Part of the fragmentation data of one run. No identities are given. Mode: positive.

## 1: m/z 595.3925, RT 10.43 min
MZ,Relative
81.071,0.02
112.050,0.04
133.085,0.04
137.123,0.03
161.055,0.20
162.058,0.04
254.003,0.04
294.047,0.02
310.284,0.03
329.207,0.02
330.251,0.03
351.749,0.05
355.286,0.04
356.074,0.03
387.232,0.03
450.994,0.03
458.358,0.04
473.285,0.03
482.110,0.03
510.368,0.03
521.223,0.04
527.326,0.06
527.403,1.00
528.411,0.32
551.047,0.03
593.282,0.03
593.578,0.05
595.392,0.42

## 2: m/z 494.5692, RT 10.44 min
MZ,Relative
98.984,0.03
119.086,0.03
158.961,0.02
175.142,0.04
187.028,0.02
245.288,0.02
261.156,0.03
270.322,0.02
373.193,0.03
429.001,0.03
437.216,0.02
438.210,0.04
489.766,0.02
491.497,0.02
491.938,0.02
492.440,0.06
492.554,0.12
493.052,0.02
494.567,1.00

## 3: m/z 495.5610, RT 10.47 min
MZ,Relative
158.964,0.58
175.126,0.95
187.039,0.45
226.957,1.00
242.290,0.50
335.201,0.63
381.328,0.65
424.804,0.43
453.321,0.53
454.968,0.85
456.368,0.55
458.349,0.45
492.403,0.48
493.234,0.48
493.312,0.45
493.402,0.58

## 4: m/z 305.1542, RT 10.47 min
MZ,Relative
87.977,0.07
91.056,0.24
151.012,0.04
166.142,0.06
168.040,0.04
176.014,0.04
200.103,0.04
212.238,0.22
220.146,0.05
239.056,0.04
240.965,0.05
258.018,0.05
303.139,0.05
305.157,1.00

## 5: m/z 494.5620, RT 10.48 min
MZ,Relative
90.975,0.03
145.086,0.03
188.046,0.02
191.048,0.02
237.001,0.03
242.291,0.04
270.318,0.04
297.333,0.02
326.869,0.01
375.262,0.01
379.200,0.02
406.720,0.02
430.174,0.02
437.241,0.01
438.214,0.01
454.343,0.02
455.348,0.02
474.553,0.03
491.336,0.02
492.359,0.02
492.554,0.04
494.565,1.00

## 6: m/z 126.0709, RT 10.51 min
MZ,Relative
84.045,1.00

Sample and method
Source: Homo sapiens
MS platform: maXis impact HD
This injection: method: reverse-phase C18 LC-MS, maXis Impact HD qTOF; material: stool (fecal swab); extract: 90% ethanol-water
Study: American Gut Phase 1 - Metabolomics
Keywords: human, stool, fecal, metabolome
